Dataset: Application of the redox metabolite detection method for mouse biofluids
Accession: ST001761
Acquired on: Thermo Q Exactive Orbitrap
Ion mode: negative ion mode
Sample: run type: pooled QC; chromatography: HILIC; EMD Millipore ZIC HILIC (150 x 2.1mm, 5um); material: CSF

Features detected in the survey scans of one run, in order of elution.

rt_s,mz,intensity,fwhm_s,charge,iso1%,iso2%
403,390.049,9.4e4,3,-,-,-
403,273.976,9.4e4,3,1,15,-
403,408.060,7.8e4,3,-,-,-
403,249.150,6.8e4,106,-,-,-
403,127.004,6.8e4,27,-,-,-
403,217.016,6.1e4,12,-,-,-
403,278.013,5.8e4,17,-,-,-
403,107.991,5.0e4,38,-,-,-
403,302.052,4.8e4,5,-,-,-
403,141.092,4.6e4,113,-,-,-
403,275.022,4.5e4,6,-,-,-
403,114.936,4.0e4,33,-,-,-
403,100.040,3.8e4,27,-,-,-
403,124.994,3.8e4,15,-,-,-
403,373.023,3.7e4,3,-,-,-
403,169.098,3.5e4,35,-,-,-
403,234.158,3.3e4,12,-,-,-
403,127.040,3.3e4,35,-,-,-
403,174.041,3.2e4,8,-,-,-
403,389.053,2.8e4,5,-,-,-
403,164.057,2.6e4,8,-,-,-
403,408.047,2.6e4,3,-,-,-
403,123.009,2.5e4,18,-,-,-
403,123.045,2.4e4,12,-,-,-
403,275.041,2.4e4,5,-,-,-
405,243.062,1.6e5,20,1,15,-
405,96.977,1.2e5,23,-,-,-
405,213.002,1.2e5,24,-,-,-
405,228.997,9.0e4,18,-,-,-
405,231.012,4.7e4,16,-,-,-
405,348.979,3.6e4,31,-,-,-
405,153.031,2.9e4,18,-,-,-
406,318.966,2.4e4,10,-,-,-
406,99.009,4.2e5,9,-,-,-
406,405.029,1.7e5,15,-,-,-
406,275.997,8.0e4,23,-,-,-
406,343.029,7.3e4,24,-,-,-
406,372.971,7.2e4,19,-,-,-
406,96.985,3.8e4,86,-,-,-
406,427.011,3.1e4,11,-,-,-
